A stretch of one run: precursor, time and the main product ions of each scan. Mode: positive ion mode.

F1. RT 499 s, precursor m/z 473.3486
473.345	100
331.194	4

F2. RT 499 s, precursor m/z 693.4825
693.479	100

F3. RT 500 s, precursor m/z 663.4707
663.468	100
661.464	2
184.076	1

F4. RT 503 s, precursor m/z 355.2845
355.282	100
353.352	25
324.326	23
353.270	10
325.322	8

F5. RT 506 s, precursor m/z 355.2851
355.282	100
324.326	13
353.353	13
353.267	5
338.341	4

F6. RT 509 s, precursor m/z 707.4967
707.491	100

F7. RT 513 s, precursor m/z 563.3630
563.359	100
561.398	21
133.085	5
289.163	3
561.853	3
427.215	3
188.101	3

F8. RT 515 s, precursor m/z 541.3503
541.347	100
340.321	7
538.836	4
283.266	4
144.076	4
133.084	3
377.217	3
333.189	2
166.088	2

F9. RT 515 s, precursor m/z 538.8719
340.323	100
177.111	57
283.267	38
144.079	36
133.087	31
377.219	28

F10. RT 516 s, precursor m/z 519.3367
519.332	100
517.369	15
516.319	7
166.089	6
516.828	4
377.218	4
133.086	3
333.179	3
359.198	3
177.112	2

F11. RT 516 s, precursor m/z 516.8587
177.107	100
333.193	88
133.086	86
221.134	64
144.075	52

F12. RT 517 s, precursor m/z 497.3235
497.318	100
144.076	4
377.214	4
494.814	4
427.208	3
133.085	3
333.190	3
495.311	3
177.114	2
494.306	2

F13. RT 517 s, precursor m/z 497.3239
497.319	100
494.306	6
494.807	5
144.075	4
177.110	4
377.213	3
166.088	3
495.317	2
289.167	2
427.208	2

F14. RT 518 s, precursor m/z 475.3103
475.305	100
473.343	24
311.293	12
472.804	11
472.296	7
177.111	5
133.087	4

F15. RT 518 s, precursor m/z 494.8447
177.111	100
377.213	81
144.075	79
133.085	77
333.187	65
289.161	59
338.335	57
427.222	56
334.180	54

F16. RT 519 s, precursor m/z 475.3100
475.308	100
473.341	17
311.295	11
472.803	5
166.088	4
177.114	3
333.197	3
289.162	3
472.306	3

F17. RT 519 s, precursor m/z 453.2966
453.291	100
450.287	11
450.791	8
369.301	7
370.302	7
333.188	5
289.160	4
177.112	4
133.087	4

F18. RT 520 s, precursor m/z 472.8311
471.236	100
142.938	20
311.292	13
177.112	13
392.279	8
144.076	8
391.271	7
133.085	7

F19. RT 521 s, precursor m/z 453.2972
453.293	100
450.787	9
369.297	8
144.076	6
177.108	5

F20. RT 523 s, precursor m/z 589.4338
589.429	100
587.411	3

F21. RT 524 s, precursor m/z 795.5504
795.545	100

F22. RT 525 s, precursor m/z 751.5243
751.518	100

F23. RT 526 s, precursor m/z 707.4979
707.492	100

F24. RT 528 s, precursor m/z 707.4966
707.491	100
367.186	2

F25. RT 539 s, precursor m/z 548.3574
548.352	100
144.078	6
546.403	5
377.214	5
333.190	5
545.399	5
133.085	4
177.110	4
166.085	3

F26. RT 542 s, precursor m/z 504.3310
504.329	100
502.379	10
501.371	6
133.086	6
501.318	5
333.190	5
501.818	4
502.338	3
144.078	3

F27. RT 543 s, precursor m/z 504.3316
504.327	100
501.371	11
502.378	7
144.078	7
501.328	6
502.336	6
177.112	5
333.187	4

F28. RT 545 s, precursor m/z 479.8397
333.188	100
144.077	97
133.086	93
377.217	74
166.087	66
177.110	62
289.162	55
437.234	44

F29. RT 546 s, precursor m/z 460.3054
460.300	100
458.351	15
457.350	10
457.793	9
177.113	7
457.289	7
333.189	6
144.074	6
458.295	4

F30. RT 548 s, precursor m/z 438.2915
438.286	100
435.784	25
435.274	20

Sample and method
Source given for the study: Homo sapiens
MS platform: maXis
Preparation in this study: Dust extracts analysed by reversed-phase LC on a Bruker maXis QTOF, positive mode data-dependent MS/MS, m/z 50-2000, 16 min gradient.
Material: child mattress dust
Health: no asthma
Title: Mattress Dust
